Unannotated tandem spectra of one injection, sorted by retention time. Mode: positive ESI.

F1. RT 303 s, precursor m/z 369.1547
203.1067;69 245.1171;69 259.1329;60 273.1124;74
287.1282;75 291.1233;65 305.1389;100 333.1336;90
351.1447;100 369.1520;65

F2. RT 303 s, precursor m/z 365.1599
199.1114;29 213.1279;29 241.1222;29 259.1323;29
287.1286;41 301.1440;53 319.1553;34 329.1385;33
347.1511;59 365.1624;100

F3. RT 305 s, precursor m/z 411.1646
227.1068;60 241.1226;47 273.1124;49 287.1283;57
315.1231;68 333.1346;57 347.1498;49 375.1445;53
393.1571;54 411.1676;100

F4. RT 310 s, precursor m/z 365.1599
227.1069;36 241.1226;39 259.1335;39 287.1287;37
301.1438;60 319.1553;37 329.1393;37 333.1429;44
347.1513;64 365.1623;100

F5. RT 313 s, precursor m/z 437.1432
253.1228;70 299.1284;69 341.1388;85 355.1541;71
373.1249;68 373.1677;70 401.1632;73 405.1671;75
419.1332;74 419.1805;100

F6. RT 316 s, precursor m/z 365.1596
227.1065;34 241.1225;43 259.1319;36 269.1176;32
287.1281;39 301.1440;55 319.1550;40 329.1390;40
347.1504;58 365.1620;100

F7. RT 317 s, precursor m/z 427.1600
243.1015;54 257.1172;59 285.1123;57 289.1074;54
303.1228;69 331.1185;78 349.1287;68 363.1459;53
391.1331;52 427.1653;100

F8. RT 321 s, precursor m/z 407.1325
227.1069;10 255.1393;10 283.1334;13 301.1436;11
325.1437;10 329.1389;10 343.1544;12 371.1493;11
389.1636;18 407.1315;100

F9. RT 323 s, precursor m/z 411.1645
227.1073;73 269.1172;74 273.1122;91 287.1277;100
315.1231;93 329.1382;77 333.1342;91 347.1489;77
375.1433;79 393.1554;93

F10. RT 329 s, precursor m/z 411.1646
227.1072;63 241.1232;67 269.1170;60 273.1121;64
287.1279;100 315.1234;92 333.1333;79 347.1493;86
375.1425;64 393.1535;94

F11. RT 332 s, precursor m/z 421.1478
241.1217;7 283.1334;8 297.1487;7 343.1183;7
343.1531;7 357.1710;8 385.1683;8 403.1303;11
403.1843;13 421.1472;100

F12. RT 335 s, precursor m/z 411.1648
227.1073;63 255.1015;58 269.1168;65 273.1119;61
287.1279;81 315.1230;91 329.1380;59 333.1336;100
347.1491;65 393.1538;66

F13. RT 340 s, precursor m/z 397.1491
231.1016;37 245.1169;36 273.1127;51 287.1273;38
301.1073;37 301.1435;40 319.1179;58 333.1337;38
379.1328;36 397.1463;100

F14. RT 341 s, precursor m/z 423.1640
239.1073;15 257.1169;19 285.1120;16 299.1280;23
327.1229;17 345.1336;21 359.1492;18 377.1588;15
405.1511;23 423.1703;100

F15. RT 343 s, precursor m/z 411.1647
227.1070;64 245.1171;65 273.1119;85 287.1279;100
315.1225;95 333.1339;91 347.1492;84 361.1292;71
375.1436;64 393.1536;93

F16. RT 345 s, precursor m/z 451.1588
281.1163;9 313.1432;8 327.1219;10 327.1587;8
355.1538;9 373.1234;8 415.1773;8 419.1295;9
433.1391;13 451.1559;100

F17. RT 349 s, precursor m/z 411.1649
227.1065;45 273.1125;43 287.1278;67 315.1228;48
329.1382;45 333.1329;58 347.1493;46 361.1286;48
393.1530;56 411.1706;100

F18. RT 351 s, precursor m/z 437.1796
267.1363;25 281.1171;22 295.1329;21 299.1285;21
313.1432;26 341.1387;34 359.1494;29 373.1650;23
419.1736;38 437.1854;100

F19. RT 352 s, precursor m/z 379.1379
241.1226;20 255.1375;18 283.1331;17 301.1434;23
315.1587;22 333.1702;21 343.1540;18 361.1268;18
361.1653;32 379.1362;100

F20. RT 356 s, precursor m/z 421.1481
297.1121;8 297.1483;8 315.1591;9 325.1437;7
343.1547;9 357.1700;12 385.1659;9 403.1364;7
403.1807;14 421.1467;100

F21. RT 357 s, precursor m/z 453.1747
269.1171;15 297.1121;14 329.1382;20 343.1225;14
343.1512;14 347.1490;19 357.1335;24 375.1443;21
435.1608;18 453.1805;100

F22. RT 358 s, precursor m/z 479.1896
109.0650;12 159.0800;11 309.1489;12 355.1537;15
369.1697;11 383.1510;15 401.1613;12 415.1735;11
461.1837;23 479.1962;100

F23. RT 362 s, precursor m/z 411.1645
227.1069;39 245.1170;41 269.1172;38 273.1122;47
287.1280;62 301.1434;40 315.1224;48 333.1334;59
393.1503;37 411.1691;100

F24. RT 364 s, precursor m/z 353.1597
187.1118;56 215.1068;51 229.1223;72 257.1169;71
275.1278;77 289.1432;80 307.1543;74 317.1384;61
335.1489;100 353.1567;76

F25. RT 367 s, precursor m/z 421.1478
255.1381;9 297.1486;11 325.1436;8 343.1545;12
357.1697;10 361.1658;9 385.1652;9 389.1661;9
403.1797;15 421.1466;100

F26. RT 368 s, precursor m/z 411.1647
245.1174;41 269.1175;45 273.1120;50 287.1278;61
315.1224;55 315.1590;41 333.1329;45 347.1490;46
393.1493;44 411.1699;100

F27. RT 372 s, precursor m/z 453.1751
255.1016;17 269.1175;19 297.1119;19 311.1278;17
329.1386;25 343.1169;17 357.1322;22 375.1416;20
403.1356;17 453.1810;100

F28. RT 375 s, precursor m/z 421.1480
255.1384;9 283.1329;9 297.1485;10 315.1587;10
325.1428;10 343.1547;12 357.1693;11 385.1630;9
403.1780;19 421.1463;100

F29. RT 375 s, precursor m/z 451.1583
267.1361;8 285.1118;8 313.1438;8 327.1591;8
355.1156;8 355.1559;11 373.1682;10 387.1844;10
433.1936;14 451.1521;100

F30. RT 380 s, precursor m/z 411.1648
227.1072;50 241.1232;44 245.1175;54 273.1120;57
287.1278;58 305.1383;45 315.1224;53 333.1333;61
393.1501;59 411.1704;100

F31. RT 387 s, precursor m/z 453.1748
269.1165;18 283.1328;19 297.1122;19 315.1225;18
329.1385;18 343.1553;19 357.1330;26 375.1390;21
435.1618;22 453.1790;100

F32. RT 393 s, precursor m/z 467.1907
241.1221;68 269.1175;81 283.1337;79 311.1279;95
343.1541;68 357.1330;72 371.1487;83 389.1610;100
417.1538;70 449.1801;91

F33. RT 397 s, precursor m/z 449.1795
237.1275;6 279.1378;6 283.1323;6 325.1436;9
339.1591;6 343.1541;8 371.1462;7 417.1552;8
431.1643;12 449.1852;100

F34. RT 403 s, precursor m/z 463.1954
167.0705;9 265.1215;10 297.1486;11 325.1437;11
367.1546;10 385.1637;11 403.1769;9 431.1292;10
445.1898;16 463.2004;100

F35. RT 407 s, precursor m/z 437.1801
253.1220;14 271.1327;13 285.1123;13 299.1279;19
313.1434;16 341.1375;14 359.1488;22 405.1530;14
419.1636;15 437.1861;100

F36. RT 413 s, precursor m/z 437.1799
271.1334;12 299.1278;13 313.1432;13 341.1382;14
359.1471;12 373.1641;13 387.1435;14 405.1562;13
419.1660;19 437.1850;100

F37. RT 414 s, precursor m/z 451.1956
267.1382;21 295.1329;22 313.1429;26 341.1380;23
355.1539;24 373.1649;21 415.1703;25 419.1726;19
433.1851;21 451.2001;100

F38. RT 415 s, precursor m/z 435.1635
157.1015;56 283.1331;55 293.1549;60 297.1487;68
311.1276;53 339.1595;74 357.1345;58 357.1697;65
371.1862;72 417.1963;100

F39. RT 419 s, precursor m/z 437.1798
271.1329;16 281.1172;11 299.1277;11 313.1434;14
341.1421;13 341.1688;13 359.1489;20 405.1511;11
419.1649;16 437.1836;100

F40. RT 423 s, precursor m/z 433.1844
295.1331;52 309.1487;53 327.1589;57 341.1764;62
355.1520;69 369.1694;51 373.1652;52 387.1786;52
401.1604;57 415.1709;100

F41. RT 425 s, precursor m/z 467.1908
199.1114;12 213.0914;12 311.1269;13 329.1385;14
339.1586;13 375.1456;12 389.1572;17 435.1643;13
449.1805;17 467.1963;100

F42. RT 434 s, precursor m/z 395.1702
211.1127;33 215.1066;37 229.1221;36 257.1169;39
271.1334;43 289.1436;39 299.1280;40 317.1384;49
363.1447;33 395.1727;100

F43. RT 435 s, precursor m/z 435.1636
237.1276;47 297.1487;60 311.1278;48 311.1643;75
339.1593;60 357.1693;64 371.1864;62 385.1660;55
403.1371;49 417.1944;100

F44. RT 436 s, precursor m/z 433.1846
157.1016;6 295.1328;6 313.1434;5 355.1538;7
369.1695;6 373.1644;8 387.1792;5 401.1608;7
415.1725;11 433.1898;100

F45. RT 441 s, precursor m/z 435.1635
283.1332;59 297.1487;52 311.1643;61 325.1435;60
339.1585;56 343.1542;57 357.1697;75 371.1861;53
385.1645;53 417.1920;100

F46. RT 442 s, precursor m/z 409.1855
229.1227;62 243.1385;67 271.1333;90 285.1485;62
303.1585;63 313.1434;86 331.1540;100 359.1493;68
377.1605;65 391.1739;75

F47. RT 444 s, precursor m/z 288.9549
98.9841;100 124.9998;70 160.9764;30 162.9734;59
188.9885;7 224.9657;47 226.1801;17 226.9628;24
243.1385;4 288.9552;47

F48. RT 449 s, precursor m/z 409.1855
215.1069;62 243.1375;61 271.1335;73 285.1487;77
299.1282;67 303.1588;67 313.1438;84 331.1542;100
359.1486;63 391.1713;61

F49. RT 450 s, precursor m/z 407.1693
241.1221;15 269.1526;11 287.1280;13 301.1433;12
311.1632;12 329.1407;13 329.1714;11 347.1488;12
389.2013;11 407.1675;100

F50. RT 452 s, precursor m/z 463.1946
105.0700;48 119.0853;57 161.0964;44 255.1379;43
265.1215;45 325.1442;44 367.1903;48 419.2031;52
431.1678;92 445.1774;100

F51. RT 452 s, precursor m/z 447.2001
119.0855;9 267.1374;9 309.1477;8 355.1545;8
369.1693;10 383.1850;8 411.1798;10 415.1757;11
429.1911;14 447.2044;100

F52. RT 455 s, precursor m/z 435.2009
241.1227;18 279.1378;17 297.1489;24 311.1639;25
329.1749;22 339.1593;17 357.1698;22 403.1797;25
417.1922;26 435.2052;100

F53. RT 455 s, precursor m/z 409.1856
243.1387;67 271.1330;77 285.1487;80 299.1276;73
313.1433;100 317.1385;61 331.1539;91 359.1488;76
377.1574;74 391.1743;88

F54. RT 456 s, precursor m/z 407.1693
227.1066;11 269.1530;13 283.1690;12 297.1477;11
311.1637;12 329.1375;15 375.1395;12 389.1504;11
389.2026;13 407.1671;100

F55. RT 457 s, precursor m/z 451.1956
211.1120;73 225.1277;66 253.1228;69 285.1485;65
295.1329;76 313.1432;100 355.1525;82 373.1656;71
401.1577;64 433.1854;76

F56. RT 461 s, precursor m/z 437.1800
211.1117;11 253.1225;12 299.1279;11 327.1221;11
341.1740;12 359.1483;12 359.1860;12 373.2012;11
405.1519;14 437.1773;100

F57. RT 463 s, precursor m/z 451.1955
107.0855;84 215.1065;84 253.1218;92 313.1436;95
355.1538;100 373.1652;99 401.1582;88 415.1725;76
419.1700;99 433.1864;93

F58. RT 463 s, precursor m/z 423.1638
267.1358;9 271.1309;10 285.1462;16 313.1414;11
327.1563;13 345.1674;11 373.1644;11 391.1782;10
405.1883;12 423.1588;100

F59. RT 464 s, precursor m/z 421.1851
213.1270;8 255.1380;10 297.1488;10 301.1433;9
311.1273;8 325.1429;10 343.1535;10 389.1580;9
403.1727;11 421.1886;100

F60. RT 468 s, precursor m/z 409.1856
229.1221;37 243.1384;27 253.1233;29 271.1327;31
313.1430;32 331.1525;51 359.1488;31 377.1586;32
391.1716;39 409.1911;100

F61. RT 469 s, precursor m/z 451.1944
105.0698;72 107.0855;75 187.1118;79 203.1063;74
211.1112;77 299.1287;85 313.1438;77 341.1375;73
419.1677;87 433.1851;100

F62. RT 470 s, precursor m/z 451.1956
109.0649;10 119.0856;9 267.1381;13 295.1319;10
355.1541;9 359.1491;10 391.1752;10 419.1722;14
433.1859;12 451.2018;100

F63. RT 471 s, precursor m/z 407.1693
269.1205;11 269.1521;11 311.1623;11 329.1363;11
329.1741;14 357.1735;12 371.1876;11 375.1423;12
389.1982;13 407.1659;100

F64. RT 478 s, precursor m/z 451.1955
109.0648;10 177.0910;8 271.1334;9 327.1601;10
355.1910;8 359.1858;11 391.1771;9 419.1682;18
433.1818;9 451.2010;100

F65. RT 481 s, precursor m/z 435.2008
173.0965;57 237.1278;58 255.1375;68 279.1383;66
293.1534;73 311.1646;74 339.1590;70 399.1817;65
403.1753;90 417.1893;100

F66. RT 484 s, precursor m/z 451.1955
107.0856;8 123.0805;8 225.1280;8 295.1694;8
313.1445;9 359.1490;8 373.1637;10 419.1705;8
433.1855;10 451.2007;100

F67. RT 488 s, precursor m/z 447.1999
109.0650;52 119.0859;46 121.1012;54 133.0647;100
133.1012;46 145.1013;51 309.1494;46 369.1693;54
415.1764;60 429.1897;72

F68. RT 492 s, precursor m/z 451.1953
143.0853;9 241.1224;10 253.1231;9 257.1174;10
313.1431;12 327.1599;10 341.1381;11 355.1907;9
419.1695;11 451.2000;100

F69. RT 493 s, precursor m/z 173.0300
80.9928;1 97.0076;3 99.0033;11 104.0082;1
122.0192;60 132.0035;15 145.0352;3 150.0141;100
173.0300;6

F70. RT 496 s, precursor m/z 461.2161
107.0855;13 133.1014;12 157.1009;10 173.0959;10
203.1067;11 351.1597;12 383.1842;12 397.1996;10
443.2037;17 461.2208;100

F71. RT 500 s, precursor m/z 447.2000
119.0855;100 133.0646;78 263.1429;48 281.1543;48
309.1486;58 327.1574;50 369.1686;47 397.1624;42
415.1766;68 429.1848;96

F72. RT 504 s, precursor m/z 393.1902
199.1117;24 241.1229;24 269.1543;27 287.1638;28
297.1493;31 301.1437;26 315.1588;30 333.1703;25
375.1776;33 393.1958;100

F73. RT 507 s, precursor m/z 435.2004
171.1166;80 255.1374;86 283.1329;83 297.1479;88
311.1652;85 315.1610;72 325.1433;86 385.1645;72
403.1773;96 417.1896;100

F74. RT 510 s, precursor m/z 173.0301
97.0076;3 99.0033;11 104.0084;1 122.0192;62
132.0036;15 145.0352;3 150.0142;100 173.0302;6

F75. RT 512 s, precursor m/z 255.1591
109.1012;15 139.0753;12 141.0004;10 149.1326;12
151.1482;8 158.0271;12 167.1431;8 195.1380;100
214.0893;6 255.1574;69

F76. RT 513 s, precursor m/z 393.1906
283.1335;22 287.1644;23 297.1489;29 301.1441;25
315.1595;41 333.1695;27 343.1537;33 361.1640;34
375.1787;41 393.1938;100

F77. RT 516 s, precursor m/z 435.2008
241.1223;10 265.1221;9 269.1546;11 297.1490;9
301.1437;8 329.1761;8 357.2071;8 375.1795;10
399.1755;8 435.2069;100

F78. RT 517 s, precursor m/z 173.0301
97.0077;3 99.0032;11 104.0084;1 122.0192;60
132.0035;14 145.0352;3 150.0141;100 173.0301;6

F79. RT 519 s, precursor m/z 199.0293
78.9972;3 97.0076;19 106.9920;38 125.0025;100
130.0079;3 148.0184;6 158.0029;47 158.1541;3
176.0134;33

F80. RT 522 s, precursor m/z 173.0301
97.0076;3 99.0032;11 104.0084;1 122.0192;59
132.0035;14 145.0352;3 150.0141;100 173.0300;5

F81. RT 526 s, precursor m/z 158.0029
78.9971;7 95.0492;4 97.0076;39 102.0913;17
106.9919;38 120.0238;2 125.0025;100 130.0080;3
141.0003;2 148.0185;5

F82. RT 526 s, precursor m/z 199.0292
78.9971;3 97.0076;18 106.9919;35 125.0025;100
130.0078;3 148.0185;6 158.0029;41 158.1539;2
176.0134;32

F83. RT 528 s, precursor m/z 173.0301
97.0076;3 99.0032;12 104.0084;1 122.0192;61
132.0035;14 145.0354;3 150.0141;100 173.0300;6

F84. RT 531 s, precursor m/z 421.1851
95.0854;12 157.1009;12 229.1229;12 283.1332;13
283.1695;12 343.1905;14 361.2010;12 389.1579;13
403.1728;12 421.1814;100

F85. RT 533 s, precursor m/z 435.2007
95.0854;9 133.1015;10 199.1121;11 209.1324;10
211.1109;9 243.1373;9 325.1437;10 357.1695;10
403.1744;14 435.2041;100

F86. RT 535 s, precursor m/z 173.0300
80.9927;1 97.0076;3 99.0032;11 104.0082;1
122.0192;60 132.0035;15 145.0352;3 150.0141;100
173.0301;6

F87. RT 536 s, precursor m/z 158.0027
78.9972;7 95.0491;3 97.0076;42 102.0913;13
106.9919;40 120.0235;3 125.0025;100 130.0078;4
148.0185;6 158.0032;3

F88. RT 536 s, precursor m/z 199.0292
78.9971;3 97.0076;18 106.9919;36 125.0025;100
130.0087;4 148.0184;6 158.0029;43 158.1539;2
176.0134;31

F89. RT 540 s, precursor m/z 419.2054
185.0959;75 185.1324;75 197.1321;72 281.1536;93
295.1695;90 341.1754;77 355.1898;81 359.1856;91
387.1801;100 401.1951;84

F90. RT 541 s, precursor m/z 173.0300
97.0076;3 99.0032;11 104.0084;1 122.0192;57
132.0035;14 145.0352;3 150.0141;100 173.0300;6

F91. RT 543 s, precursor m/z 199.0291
78.9971;4 97.0076;20 106.9919;35 125.0025;100
130.0078;3 148.0185;5 158.0028;43 158.1540;2
176.0133;33

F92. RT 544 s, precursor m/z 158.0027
78.9972;8 95.0493;2 97.0076;39 102.0913;16
106.9919;39 120.0236;3 125.0025;100 130.0081;3
148.0184;5 158.0030;3

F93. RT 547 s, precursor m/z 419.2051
119.0855;61 157.1012;72 171.1169;59 265.1034;56
299.1649;66 327.1577;71 341.1759;100 369.1685;64
387.1792;78 401.1940;63

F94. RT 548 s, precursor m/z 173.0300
97.0076;3 99.0032;11 104.0081;1 122.0192;58
131.0854;2 132.0035;15 145.0352;3 150.0141;100
173.0300;6

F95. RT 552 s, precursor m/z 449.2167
107.0855;100 119.0855;93 161.0958;93 171.1169;88
173.0960;91 177.0914;86 297.1496;81 353.1745;96
371.1855;95 417.1931;87

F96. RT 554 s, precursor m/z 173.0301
97.0076;3 99.0033;11 104.0085;1 122.0192;59
132.0035;14 145.0353;3 150.0142;100 173.0301;7

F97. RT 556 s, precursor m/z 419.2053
95.0856;68 107.0856;79 171.1172;67 281.1539;100
299.1650;73 309.1477;97 341.1758;96 369.1695;74
387.1787;78 401.1960;80

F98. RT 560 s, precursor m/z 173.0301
97.0076;3 99.0032;11 104.0085;2 122.0192;59
132.0035;15 145.0352;4 150.0141;100 173.0300;7

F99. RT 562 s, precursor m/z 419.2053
171.1168;12 185.0958;10 281.1541;10 295.1695;10
327.1575;9 341.1740;15 355.2274;11 359.1865;12
387.1799;11 419.2100;100

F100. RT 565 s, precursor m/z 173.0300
97.0076;3 99.0032;12 104.0083;2 122.0192;60
132.0035;15 145.0353;3 150.0141;100 173.0302;6

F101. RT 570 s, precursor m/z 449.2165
107.0857;9 109.0647;10 159.1168;9 173.0957;8
297.1494;9 339.1584;11 357.1694;9 371.1869;10
417.1900;25 449.2213;100

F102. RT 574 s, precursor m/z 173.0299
97.0076;3 99.0032;10 104.0085;2 122.0192;61
132.0035;14 145.0352;4 150.0142;100 173.0300;8

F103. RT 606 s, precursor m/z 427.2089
83.0493;7 95.0855;11 107.0855;10 109.0647;8
109.1013;7 119.0853;10 121.1011;8 123.0804;11
145.1011;7 427.2061;100

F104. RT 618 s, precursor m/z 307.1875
95.0856;10 107.0854;9 109.1014;16 119.0856;10
147.1172;10 159.1170;8 173.1322;8 243.2121;8
289.2153;14 307.1899;100

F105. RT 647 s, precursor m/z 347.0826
81.0701;4 83.0857;5 95.0858;7 109.1012;6
121.1012;5 129.0182;9 233.1318;7 251.1416;4
287.2002;5 347.0830;100

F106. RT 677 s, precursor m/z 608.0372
130.0778;25 158.0727;12 211.0520;10 218.9800;11
220.9790;6 236.9910;100 238.9888;74 261.1271;7
276.9045;20 511.0870;7

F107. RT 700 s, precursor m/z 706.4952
91.8649;4 327.0781;12 383.1410;24 439.2028;51
478.2134;2 495.2658;100 551.3282;52 607.3914;49
625.2914;2 663.4537;31

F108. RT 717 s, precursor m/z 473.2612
123.0417;2 249.0679;11 305.1303;17 337.3317;4
361.1928;39 369.3559;4 376.3173;3 377.3221;58
391.3377;100 417.2550;13

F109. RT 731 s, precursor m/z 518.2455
83.0860;2 95.0853;2 97.1012;2 107.0855;1
141.1044;1 234.1826;1 336.3257;8 368.3519;10
376.3186;100 390.3341;61

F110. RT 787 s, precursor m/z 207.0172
84.9457;1 102.9562;1 115.9640;100 116.9718;8
133.9745;45 138.9799;2 156.9906;12 165.9909;8
184.0014;15 207.0175;3

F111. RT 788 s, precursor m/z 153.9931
84.9598;55 89.0020;33 90.0007;79 98.0073;19
99.0060;39 101.0112;100 112.9666;45 113.0166;49
119.9571;21 130.9772;28

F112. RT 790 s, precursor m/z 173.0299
90.9031;4 97.0076;3 99.0032;12 122.0191;63
131.9296;3 132.0034;16 145.0351;4 149.9403;10
150.0140;100 173.0300;8

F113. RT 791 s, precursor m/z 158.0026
78.9971;7 97.0076;42 106.9919;42 120.0235;3
125.0025;100 130.0079;4 148.0184;7 158.0028;2

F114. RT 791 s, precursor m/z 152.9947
88.0042;16 88.9524;16 89.0019;100 98.0073;50
100.0143;32 111.9683;63 112.0179;44 117.9594;28
129.9789;32 135.9701;17

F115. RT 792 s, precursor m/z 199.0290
78.9971;4 97.0076;19 106.9919;38 125.0025;100
130.0078;3 148.0184;6 158.0028;44 176.0133;31
199.0292;1

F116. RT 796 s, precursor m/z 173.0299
90.9031;1 97.0076;3 99.0032;11 104.0084;1
122.0191;62 132.0035;15 145.0352;3 149.9403;3
150.0141;100 173.0300;5

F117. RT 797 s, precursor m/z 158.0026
78.9971;8 97.0076;41 106.9919;41 120.0235;2
125.0024;100 130.0078;3 148.0184;5 158.0028;2

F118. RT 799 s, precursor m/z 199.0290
78.9971;3 97.0076;19 106.9919;37 125.0025;100
130.0077;2 148.0184;5 158.0028;45 176.0133;31

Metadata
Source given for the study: environmental samples
Mass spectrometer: Q Exactive
Material: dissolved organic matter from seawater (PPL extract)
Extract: solid phase extraction (PPL), methanol
Method: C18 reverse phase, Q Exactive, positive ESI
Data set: Lab ETNP 2017 and 2018
Accession: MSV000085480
